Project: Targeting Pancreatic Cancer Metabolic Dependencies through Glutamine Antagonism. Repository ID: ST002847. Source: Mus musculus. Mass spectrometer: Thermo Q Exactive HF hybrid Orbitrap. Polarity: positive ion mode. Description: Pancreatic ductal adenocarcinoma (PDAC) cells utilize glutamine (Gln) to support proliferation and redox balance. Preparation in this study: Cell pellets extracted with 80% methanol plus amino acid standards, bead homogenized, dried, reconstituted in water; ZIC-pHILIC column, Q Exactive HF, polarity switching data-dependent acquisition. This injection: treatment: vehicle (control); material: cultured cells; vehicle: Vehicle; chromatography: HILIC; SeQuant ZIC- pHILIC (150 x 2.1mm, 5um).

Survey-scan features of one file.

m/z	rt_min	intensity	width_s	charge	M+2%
78.0557	8.92	8.3e4	16	-	-
83.0609	8.92	6.4e4	24	-	-
115.1232	8.92	4.7e4	92	-	-
836.6111	8.92	4.0e4	13	-	-
763.5991	8.92	3.2e4	51	-	-
257.1852	8.94	7.7e4	17	-	-
78.0896	8.94	4.0e4	6	-	-
748.6133	8.96	1.1e5	32	-	-
78.0801	8.96	4.5e4	8	-	-
178.1074	8.96	4.2e4	16	-	-
96.0812	8.96	4.0e4	8	-	-
130.0862	8.96	3.8e4	29	-	-
76.0885	8.98	1.5e5	14	-	-
270.1439	8.98	8.5e4	20	-	-
162.0500	8.98	5.7e4	15	-	-
761.6204	8.98	2.9e4	20	-	-
88.0762	9.01	1.1e5	8	-	-
121.9585	9.01	9.5e4	8	-	-
78.0788	9.01	8.9e4	16	-	-
186.0761	9.01	4.7e4	11	-	-
125.1073	9.01	4.3e4	5	-	-
100.0396	9.01	4.3e4	28	-	-
100.0945	9.01	4.2e4	15	-	-
119.0836	9.01	3.4e4	20	-	-
121.9803	9.03	1.4e5	5	-	-
206.1021	9.03	6.8e4	18	-	-
78.0905	9.03	6.0e4	22	-	-
252.0486	9.03	5.6e4	18	-	-
80.0501	9.03	5.6e4	37	-	-
118.1093	9.03	4.8e4	14	-	-
212.0384	9.05	2.0e5	22	-	-
78.0788	9.05	1.0e5	6	-	-
122.0021	9.05	8.9e4	6	-	-
78.0671	9.05	8.2e4	6	-	-
211.3655	9.05	6.9e4	61	-	-
212.8276	9.05	6.5e4	29	-	-
801.6535	9.05	3.2e4	38	-	-
311.1784	9.07	7.4e4	24	-	-
227.1136	9.07	5.8e4	17	-	-
212.2072	9.07	5.1e4	24	-	-
